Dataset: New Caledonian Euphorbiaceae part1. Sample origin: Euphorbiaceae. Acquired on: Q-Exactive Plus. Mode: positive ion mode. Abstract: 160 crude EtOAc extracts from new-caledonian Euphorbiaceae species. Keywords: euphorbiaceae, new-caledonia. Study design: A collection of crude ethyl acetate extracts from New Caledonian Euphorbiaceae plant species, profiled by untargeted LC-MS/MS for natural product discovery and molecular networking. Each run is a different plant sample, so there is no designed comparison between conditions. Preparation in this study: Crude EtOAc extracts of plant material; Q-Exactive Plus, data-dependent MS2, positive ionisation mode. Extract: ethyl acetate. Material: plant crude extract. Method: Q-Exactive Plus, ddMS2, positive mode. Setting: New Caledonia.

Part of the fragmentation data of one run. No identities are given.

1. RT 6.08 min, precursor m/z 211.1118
m/z	Int.
211.112	100
196.088	23
181.065	7
195.080	7
183.117	3
193.101	3
119.957	3
168.093	3
197.092	3
155.086	2
178.078	1
167.085	1
137.968	1
169.100	1
182.069	1

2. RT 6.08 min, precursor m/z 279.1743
m/z	Int.
223.112	100
211.112	82
261.164	69
237.127	47
195.117	42
221.132	42
235.148	39
279.174	38
219.116	31
221.097	26
246.140	23
218.109	18
237.163	16
236.119	15
63.953	13
149.023	12
235.112	12
231.117	11

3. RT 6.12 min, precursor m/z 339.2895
m/z	Int.
69.070	100
83.086	79
95.086	61
81.070	60
97.101	49
55.055	47
57.071	41
67.055	39
57.034	35
109.101	33
121.101	30
135.117	28
71.086	22
93.070	20
107.086	17
191.001	15
85.102	15
97.065	13

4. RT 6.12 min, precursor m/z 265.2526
m/z	Int.
69.070	100
83.086	91
95.086	88
121.101	87
81.070	77
135.117	67
97.102	67
67.055	51
109.101	48
93.070	38
57.071	38
107.086	35
55.055	35
97.065	26
111.117	26
149.132	24
71.086	23
265.252	22

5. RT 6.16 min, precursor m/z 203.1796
m/z	Int.
147.117	100
203.179	88
133.101	50
81.070	43
95.086	36
105.070	32
161.133	29
119.086	28
109.101	25
107.086	18
84.960	16
69.070	15
121.101	14
93.070	7
160.124	7
148.120	7
91.055	6
175.148	6

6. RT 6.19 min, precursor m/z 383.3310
m/z	Int.
95.086	100
109.101	77
121.101	75
119.086	71
81.070	69
191.179	67
161.132	62
149.132	61
107.086	53
147.117	49
135.117	49
133.101	47
175.148	47
163.148	40
105.070	40
123.117	31
67.055	30
93.070	28

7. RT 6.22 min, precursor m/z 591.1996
m/z	Int.
137.060	100
105.034	72
63.955	44
591.200	31
184.049	26
469.162	24
63.951	22
297.111	6
438.141	6
261.091	5
81.070	5
470.165	5
181.905	4
265.083	4

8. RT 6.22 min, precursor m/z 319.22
m/z	Int.
210.990	100
234.006	14
319.223	13
229.001	10
192.980	9
211.994	8
182.995	7
224.969	5
95.086	3
107.086	3
109.101	2
81.070	2
155.000	2

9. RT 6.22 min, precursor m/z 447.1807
m/z	Int.
105.034	100
106.037	14
297.112	13
161.060	12
265.086	8
137.060	7
293.117	6
298.116	6
233.096	5
265.122	5
95.050	4
163.075	4
294.121	4
261.091	4
266.090	3
278.093	3
234.100	3
162.063	3

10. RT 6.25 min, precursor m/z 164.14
m/z	Int.
164.143	100
113.964	46
131.974	14
72.938	12
90.948	5
100.025	2
107.086	2
81.070	1
135.104	1
119.086	1
140.972	1
121.101	1
114.966	1
140.984	1
93.070	1
99.948	1
133.953	1
115.943	1

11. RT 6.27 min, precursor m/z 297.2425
m/z	Int.
183.138	100
95.086	41
81.070	33
57.071	26
71.086	26
169.158	24
67.055	23
109.101	18
69.070	15
83.086	14
121.101	12
97.102	11
93.070	10
184.141	9
57.034	9
135.117	8
141.127	8
55.055	8

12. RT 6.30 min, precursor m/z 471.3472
m/z	Int.
83.050	100
121.101	52
135.117	28
109.101	27
107.086	23
81.070	22
133.101	21
95.086	19
123.117	19
119.086	17
93.070	14
55.055	13
147.117	13
161.132	13
173.132	12
159.116	10
187.148	10
105.070	10

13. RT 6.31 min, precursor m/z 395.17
m/z	Int.
98.097	100
311.117	55
182.154	16
189.005	15
174.990	8
191.000	6
312.121	6
99.100	5
57.071	4
64.913	4
170.995	4
201.042	3
167.037	3
213.042	3
96.081	3
176.985	3
145.016	3
95.086	3

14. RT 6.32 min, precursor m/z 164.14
m/z	Int.
164.143	100
113.964	54
131.974	15
72.938	13
90.948	6
100.025	2
107.086	2
133.953	1
114.966	1
99.948	1
81.070	1
121.101	1

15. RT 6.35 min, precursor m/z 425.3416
m/z	Int.
95.086	100
107.086	78
109.101	76
121.101	73
135.117	61
149.132	50
147.117	50
81.070	47
119.086	46
161.132	46
123.117	44
133.101	42
203.179	39
175.148	36
189.164	34
159.116	30
93.070	29
187.148	29

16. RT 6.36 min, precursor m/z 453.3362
m/z	Int.
109.101	100
135.080	100
95.086	62
63.908	60
107.086	59
121.101	54
123.117	47
119.086	40
189.164	39
81.070	38
133.101	34
89.060	34
135.117	33
175.148	33
453.335	32
145.101	31
149.096	30
149.132	29

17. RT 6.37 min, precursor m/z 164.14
m/z	Int.
164.143	100
113.964	53
131.974	16
72.938	14
90.948	6
147.044	3
100.025	2
107.086	2
115.943	2
135.104	1
114.966	1
121.101	1
119.086	1
154.990	1

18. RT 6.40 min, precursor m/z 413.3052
m/z	Int.
135.080	100
175.111	82
135.117	55
203.143	44
95.086	40
133.101	37
81.070	37
121.101	35
109.101	34
161.096	33
107.086	29
177.127	27
147.117	26
301.214	23
195.138	23
119.086	22
159.117	21
175.149	19

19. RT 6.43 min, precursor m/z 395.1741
m/z	Int.
98.097	100
311.117	53
182.154	17
312.119	6
99.100	5
187.026	4
57.070	3
174.990	3
81.070	3
395.175	3
95.086	3
131.000	3
167.036	3
185.011	2
69.070	2
201.042	2
96.081	2
213.041	2

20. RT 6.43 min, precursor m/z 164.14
m/z	Int.
164.143	100
113.964	56
131.974	17
72.938	14
90.948	6
100.025	2
107.086	1
135.104	1
99.948	1
114.966	1
133.954	1
95.086	1
81.070	1

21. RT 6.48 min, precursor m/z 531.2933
m/z	Int.
311.110	100
531.292	22
211.057	14
312.113	9
431.237	3
81.070	2
95.086	2
147.117	2
251.090	2

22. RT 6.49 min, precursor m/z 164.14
m/z	Int.
164.143	100
113.964	56
131.974	17
72.938	15
90.948	7
107.086	3
154.991	2
100.025	1
93.070	1
81.070	1
114.966	1

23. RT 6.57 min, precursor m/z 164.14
m/z	Int.
164.143	100
113.964	51
131.974	17
72.938	14
90.948	5
107.086	2
63.913	2
140.984	2
133.953	1
135.105	1
99.948	1
81.070	1
154.990	1
93.070	1
114.965	1
100.025	1
121.101	1

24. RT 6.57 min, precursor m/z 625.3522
m/z	Int.
223.111	100
211.112	70
235.111	34
277.158	33
237.127	27
197.096	18
253.122	14
195.117	14
234.104	13
213.127	12
252.114	12
224.115	11
262.135	10
239.106	10
185.096	9
295.169	9
209.096	9
212.116	9

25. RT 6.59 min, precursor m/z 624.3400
m/z	Int.
223.112	100
211.112	72
237.127	39
235.112	36
277.159	31
197.096	19
509.268	17
239.106	15
213.127	14
209.096	13
253.122	13
495.250	12
199.112	11
195.117	10
252.114	10
234.104	10
367.169	9
295.169	9

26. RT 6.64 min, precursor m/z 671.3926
m/z	Int.
217.047	100
671.392	98
627.400	29
89.060	14
218.049	4
628.405	3
489.977	3
653.446	3
58.077	3
423.008	3
485.575	3
133.086	2
419.938	2
159.078	2

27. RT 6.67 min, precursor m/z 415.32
m/z	Int.
95.086	100
191.143	97
135.117	76
173.132	74
121.101	69
109.101	68
81.070	61
149.132	61
147.117	61
107.086	60
159.117	59
177.127	54
161.133	49
133.101	46
205.159	42
119.086	41
123.117	38
195.137	36

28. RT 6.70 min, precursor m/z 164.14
m/z	Int.
164.143	100
113.964	66
131.974	19
72.938	17
90.948	7
107.086	2
133.953	2
99.948	1
135.104	1
140.984	1
114.964	1

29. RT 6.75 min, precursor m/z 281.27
m/z	Int.
95.086	100
81.070	92
69.070	78
83.086	74
109.101	67
97.101	55
67.055	45
55.055	34
57.071	32
123.117	32
133.101	27
121.101	27
245.226	25
263.236	23
93.070	22
107.086	22
147.117	21
100.076	20

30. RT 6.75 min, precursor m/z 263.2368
m/z	Int.
95.086	100
81.070	97
67.055	61
109.101	61
123.117	28
263.237	26
121.101	19
245.226	19
93.070	18
133.101	17
83.086	17
69.071	16
107.086	15
57.071	14
147.117	14
119.086	13
135.117	12
161.133	12

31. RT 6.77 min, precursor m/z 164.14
m/z	Int.
164.143	100
113.964	66
131.974	19
72.938	17
90.948	8
107.086	2
81.070	2
115.943	2
114.967	2
154.990	1
133.953	1
135.104	1

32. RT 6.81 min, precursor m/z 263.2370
m/z	Int.
81.070	100
95.086	95
67.055	60
109.101	56
123.117	31
263.237	31
121.101	28
135.117	25
83.086	24
93.070	24
107.086	23
69.070	22
149.132	17
245.226	17
133.101	16
55.055	15
57.071	14
97.102	13

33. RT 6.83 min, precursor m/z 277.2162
m/z	Int.
121.101	100
135.117	67
93.070	58
67.055	45
81.070	45
107.086	39
79.055	34
95.086	31
277.216	22
149.132	19
83.086	14
133.101	13
109.101	12
91.055	11
55.055	10
147.117	10
69.070	10
63.950	10

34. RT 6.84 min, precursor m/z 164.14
m/z	Int.
164.143	100
113.964	70
131.974	20
72.938	18
90.948	7
64.070	2
107.086	2
133.954	2

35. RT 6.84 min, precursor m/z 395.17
m/z	Int.
98.097	100
311.117	53
182.154	18
335.167	7
312.120	6
333.151	6
57.071	4
349.147	4
95.086	4
81.070	3
99.100	3
331.136	3
109.102	3
293.120	3
69.070	3
96.081	3
107.086	2
319.136	2

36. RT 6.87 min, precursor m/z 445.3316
m/z	Int.
121.101	100
85.065	75
109.101	71
95.086	65
147.117	59
133.101	57
107.086	56
123.117	52
173.133	47
149.132	46
175.148	44
135.117	43
145.101	38
81.070	38
201.164	37
63.981	36
213.164	36
161.132	35

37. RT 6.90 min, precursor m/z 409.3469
m/z	Int.
95.086	100
109.101	80
121.101	76
201.164	72
107.086	71
187.148	70
203.180	66
215.179	63
175.148	60
119.086	60
135.117	59
161.132	54
105.070	54
147.117	53
189.164	52
173.132	49
133.101	49
409.352	49

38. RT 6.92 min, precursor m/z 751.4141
m/z	Int.
457.233	100
703.393	45
675.362	32
441.236	31
500.250	30
676.368	26
399.190	24
718.417	24
239.064	16
485.225	15
181.071	13
634.321	12
167.055	12
704.397	11
458.201	11
223.069	11
661.342	10
253.079	10

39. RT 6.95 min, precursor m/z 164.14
m/z	Int.
164.143	100
113.964	71
131.974	22
72.938	19
90.948	7
154.990	2
99.948	2
107.086	2
115.943	2
133.954	1

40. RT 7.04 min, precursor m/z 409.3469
m/z	Int.
95.086	100
121.101	78
149.132	77
135.117	70
109.101	68
107.086	67
85.065	59
81.070	58
133.101	57
147.117	51
161.132	49
203.179	48
123.117	47
175.148	42
119.086	41
137.133	39
189.164	37
163.148	37

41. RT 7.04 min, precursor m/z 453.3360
m/z	Int.
205.159	100
229.159	81
233.153	73
95.086	41
121.101	40
215.143	39
435.326	32
163.112	32
107.086	31
119.086	30
109.101	30
187.148	28
175.149	24
147.117	24
133.101	22
81.070	22
453.342	22
83.049	21

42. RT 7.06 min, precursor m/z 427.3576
m/z	Int.
121.101	100
81.070	95
95.086	89
107.086	75
109.101	75
133.101	73
135.117	70
161.132	67
175.148	65
149.132	56
147.117	51
163.148	49
85.065	46
159.117	45
201.164	44
189.164	43
119.086	42
187.148	39

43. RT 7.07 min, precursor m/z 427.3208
m/z	Int.
81.070	100
121.101	87
133.101	54
161.132	50
95.086	47
107.086	47
175.148	45
135.117	43
163.148	41
149.132	39
93.070	38
109.101	37
159.117	31
147.117	30
207.138	30
201.163	30
189.164	28
315.231	27

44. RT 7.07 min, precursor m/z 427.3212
m/z	Int.
81.070	100
121.101	83
107.086	50
133.101	48
161.132	44
95.086	44
175.148	39
163.148	36
135.117	36
93.070	36
109.101	35
149.132	34
159.117	31
147.117	27
201.164	25
119.086	23
207.138	20
315.231	20

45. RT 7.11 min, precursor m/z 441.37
m/z	Int.
95.086	100
121.101	77
109.101	76
189.164	72
81.070	66
107.086	57
135.117	52
203.180	51
123.117	48
133.101	48
175.148	44
217.195	41
149.132	38
191.180	37
119.086	36
147.117	35
161.132	35
69.070	32

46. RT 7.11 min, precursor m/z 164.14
m/z	Int.
164.143	100
113.964	89
131.974	26
72.938	23
90.948	10
135.044	3
115.943	2
133.953	2
99.948	2
114.965	2

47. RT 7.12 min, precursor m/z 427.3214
m/z	Int.
81.070	100
121.101	87
95.086	54
107.086	47
133.101	44
135.117	42
161.132	40
175.148	39
163.148	38
93.070	37
109.101	36
149.132	30
147.117	28
201.164	28
189.164	25
207.138	24
159.117	23
119.086	22

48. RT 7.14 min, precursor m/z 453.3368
m/z	Int.
81.070	100
323.237	76
95.086	68
133.101	57
107.086	50
175.148	48
121.101	48
119.086	45
135.081	45
109.102	41
159.117	41
243.174	40
199.148	40
105.070	40
201.164	39
217.159	37
173.132	34
135.117	31

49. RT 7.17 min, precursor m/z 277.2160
m/z	Int.
93.070	100
81.070	78
67.055	75
69.070	63
107.086	62
81.034	61
79.055	61
95.086	53
277.216	51
95.050	51
135.117	40
133.101	37
121.101	36
105.070	36
109.101	34
55.055	33
151.112	32
91.055	30

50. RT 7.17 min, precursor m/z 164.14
m/z	Int.
164.143	100
113.964	83
131.974	25
72.938	23
90.948	9
119.086	2
63.987	2
154.990	2
114.966	2

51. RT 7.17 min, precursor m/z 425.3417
m/z	Int.
95.086	100
121.101	79
109.101	71
107.086	68
135.117	65
133.101	64
161.132	64
425.342	64
119.086	56
147.117	55
187.148	52
81.070	52
201.164	51
149.132	49
159.117	44
189.163	43
173.132	42
175.148	41

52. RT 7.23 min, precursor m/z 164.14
m/z	Int.
164.143	100
113.964	78
131.974	23
72.938	21
90.948	9
99.948	2
135.044	2
107.086	2
154.990	2

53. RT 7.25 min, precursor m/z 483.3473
m/z	Int.
423.326	100
424.329	24
89.060	20
189.164	20
95.086	12
405.316	7
483.351	6
133.086	6
175.148	5
217.159	5
233.153	5
119.086	5
160.076	5
187.148	4
205.159	4
163.148	4
121.101	4
107.086	3

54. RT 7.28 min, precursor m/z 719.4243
m/z	Int.
719.424	100
441.236	20
370.198	7
442.240	3
163.048	1
94.027	1
371.204	1
301.179	1
663.360	1

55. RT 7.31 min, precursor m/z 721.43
m/z	Int.
721.425	100
442.239	33
441.236	19
371.202	11
370.199	10
443.242	8
94.027	4
372.205	3
163.048	3
81.070	1
301.178	1

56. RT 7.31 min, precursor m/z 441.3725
m/z	Int.
219.174	100
133.101	49
95.086	46
109.101	41
81.070	38
121.101	37
123.117	35
119.086	35
201.163	35
135.117	31
107.086	29
175.148	28
187.149	26
147.117	23
159.117	22
161.132	21
149.132	21
203.180	20

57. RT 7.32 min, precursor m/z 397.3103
m/z	Int.
81.070	100
285.221	53
107.086	43
95.086	40
161.132	40
121.101	36
175.148	36
133.101	31
267.211	29
109.101	29
147.117	27
135.117	23
93.070	22
149.132	21
201.164	21
159.117	19
119.086	18
173.132	16

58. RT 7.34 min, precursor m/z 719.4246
m/z	Int.
719.423	100
441.236	20
370.199	7
442.239	4
94.026	1
65.979	1
163.048	1
81.070	1
371.205	1
301.177	1
663.360	1
89.060	1
95.086	1
184.074	1

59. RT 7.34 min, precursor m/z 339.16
m/z	Int.
191.001	100
176.985	48
187.006	29
205.017	28
171.011	21
159.011	20
172.990	19
189.006	18
227.037	18
173.027	18
185.027	17
203.001	15
201.022	15
132.996	15
169.032	13
144.996	11
174.990	11
167.016	10

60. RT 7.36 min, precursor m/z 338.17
m/z	Int.
189.006	100
174.990	56
191.001	48
185.011	33
176.985	23
203.021	23
170.995	22
169.016	21
157.016	19
183.032	19
199.027	18
167.036	18
131.000	17
225.042	17
187.006	16
171.032	15
143.000	14
155.000	13

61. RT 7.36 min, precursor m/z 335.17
m/z	Int.
333.151	100
335.167	67
331.135	52
283.115	23
255.067	18
237.057	16
329.119	15
281.099	11
90.948	10
285.130	9
215.053	9
72.938	9
332.138	7
81.070	7
275.074	7
128.963	6
151.020	6
241.050	6

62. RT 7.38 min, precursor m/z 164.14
m/z	Int.
164.143	100
113.964	88
131.974	28
72.938	23
90.948	9
107.086	2
114.967	2
140.984	2
133.953	2
99.948	2

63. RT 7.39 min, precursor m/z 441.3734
m/z	Int.
95.086	100
109.102	73
81.070	68
121.102	62
107.086	61
135.117	56
189.164	44
147.117	43
161.133	43
119.086	42
69.071	39
123.117	38
133.101	37
175.148	36
149.133	34
93.071	31
203.180	30
159.117	30

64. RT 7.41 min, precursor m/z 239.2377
m/z	Int.
57.071	100
95.086	64
71.086	61
81.071	41
67.055	33
85.102	27
83.086	26
69.071	23
109.102	22
55.055	17
97.102	11
123.117	5
96.089	4
89.060	4
85.066	4
58.074	3
82.074	2
53.003	2

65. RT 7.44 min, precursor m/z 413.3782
m/z	Int.
159.117	100
95.086	86
81.070	82
109.101	63
69.071	59
133.101	52
71.086	51
173.133	50
83.086	47
57.071	46
161.132	45
147.117	45
107.086	43
395.368	43
105.070	42
121.101	41
213.164	37
145.101	37

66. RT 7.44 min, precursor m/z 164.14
m/z	Int.
164.143	100
113.964	78
131.974	22
72.938	21
90.948	8
107.086	2
154.990	2
99.948	2
115.943	2
133.953	2

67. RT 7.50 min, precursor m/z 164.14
m/z	Int.
164.143	100
113.964	86
131.974	25
72.938	23
90.948	9
147.044	7
107.086	2
115.943	2
133.954	2

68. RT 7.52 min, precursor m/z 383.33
m/z	Int.
95.086	100
163.148	66
109.101	65
121.101	64
81.070	64
107.086	55
135.117	54
149.132	44
161.133	43
147.117	41
191.179	40
119.086	38
133.101	35
123.117	31
93.070	31
175.148	30
69.070	25
189.164	24

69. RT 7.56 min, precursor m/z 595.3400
m/z	Int.
495.242	100
497.261	33
479.210	30
116.972	27
496.246	22
571.329	11
515.268	10
498.266	8
480.215	7
513.253	6
572.331	6
477.247	5
490.263	4
63.955	4
509.259	4
463.174	4
493.223	4
467.249	3

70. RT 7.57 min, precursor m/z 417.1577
m/z	Int.
417.158	100
98.097	25
182.154	10
236.011	4
95.086	1
85.065	1
81.071	1
336.170	1
109.102	1
400.130	1
135.118	1

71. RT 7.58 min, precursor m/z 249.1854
m/z	Int.
203.180	100
95.086	31
147.117	29
109.102	21
161.133	16
204.183	13
133.102	12
81.071	12
119.086	9
123.117	9
249.185	9
107.086	8
105.070	6
175.149	5
193.122	5
121.102	5
97.102	3
69.070	3

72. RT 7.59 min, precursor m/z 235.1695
m/z	Int.
189.164	100
95.086	29
133.101	19
147.117	16
190.167	14
109.102	13
235.169	12
119.086	10
81.070	10
107.086	5
121.102	5
105.070	5
161.133	4
57.071	4
69.071	3
64.078	3
189.129	3
179.107	3

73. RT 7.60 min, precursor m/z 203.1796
m/z	Int.
203.180	100
147.117	72
95.086	56
133.101	41
109.102	38
119.086	34
107.086	31
161.133	28
81.070	26
105.070	21
121.101	20
93.070	12
175.148	11
63.947	11
69.071	10
111.969	9
123.117	7
91.055	7

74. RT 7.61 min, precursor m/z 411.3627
m/z	Int.
95.086	100
81.070	53
109.101	48
189.164	47
107.086	44
163.148	33
121.101	31
119.086	29
161.132	28
135.117	24
177.164	23
123.117	23
147.117	22
203.179	20
175.148	20
133.101	19
149.132	17
93.070	13
